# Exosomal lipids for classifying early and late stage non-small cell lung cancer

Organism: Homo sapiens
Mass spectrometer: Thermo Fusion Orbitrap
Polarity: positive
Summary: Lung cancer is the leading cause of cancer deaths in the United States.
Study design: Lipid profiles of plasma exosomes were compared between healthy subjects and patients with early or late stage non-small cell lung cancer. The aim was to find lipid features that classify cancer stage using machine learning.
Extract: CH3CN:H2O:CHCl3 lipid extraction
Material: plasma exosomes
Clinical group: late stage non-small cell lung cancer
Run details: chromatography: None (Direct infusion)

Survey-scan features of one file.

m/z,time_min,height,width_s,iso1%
316.321,1.41,7.4e5,71,24
272.295,1.41,5.4e5,43,-
667.622,1.41,5.1e5,71,20
676.681,1.41,4.9e5,71,26
566.889,1.41,4.7e5,59,11
564.359,1.41,3.6e5,43,28
298.310,1.41,3.6e5,71,-
228.269,1.41,3.0e5,71,19
362.926,1.41,3.0e5,59,-
736.543,1.41,2.9e5,43,47
560.328,1.41,2.6e5,38,24
314.305,1.41,2.6e5,71,21
516.302,1.41,2.6e5,38,21
787.604,1.41,2.6e5,71,22
761.589,1.41,2.5e5,71,-
268.263,1.41,2.3e5,71,-
876.802,1.41,2.2e5,71,-
624.847,1.41,2.2e5,65,-
692.835,1.41,1.9e5,65,-
690.618,1.41,1.9e5,71,51
371.228,1.41,1.8e5,43,-
304.285,1.41,1.7e5,38,-
279.159,1.41,1.7e5,71,-
850.786,1.41,1.7e5,71,46
642.618,1.41,1.7e5,71,49
648.380,1.41,1.5e5,38,30
300.326,1.41,1.4e5,71,-
355.368,1.41,1.3e5,71,-
186.222,1.41,1.3e5,71,-
330.300,1.41,1.1e5,71,-
496.340,1.41,1.0e5,71,-
760.822,1.41,9.2e4,59,-
546.831,1.41,8.5e4,71,-
310.310,1.41,8.4e4,71,-
440.410,1.41,8.2e4,71,-
900.801,1.41,8.2e4,71,60
271.274,1.41,7.9e4,32,-
872.770,1.41,7.8e4,71,55
692.406,1.41,7.6e4,38,-
415.254,1.41,7.2e4,43,-
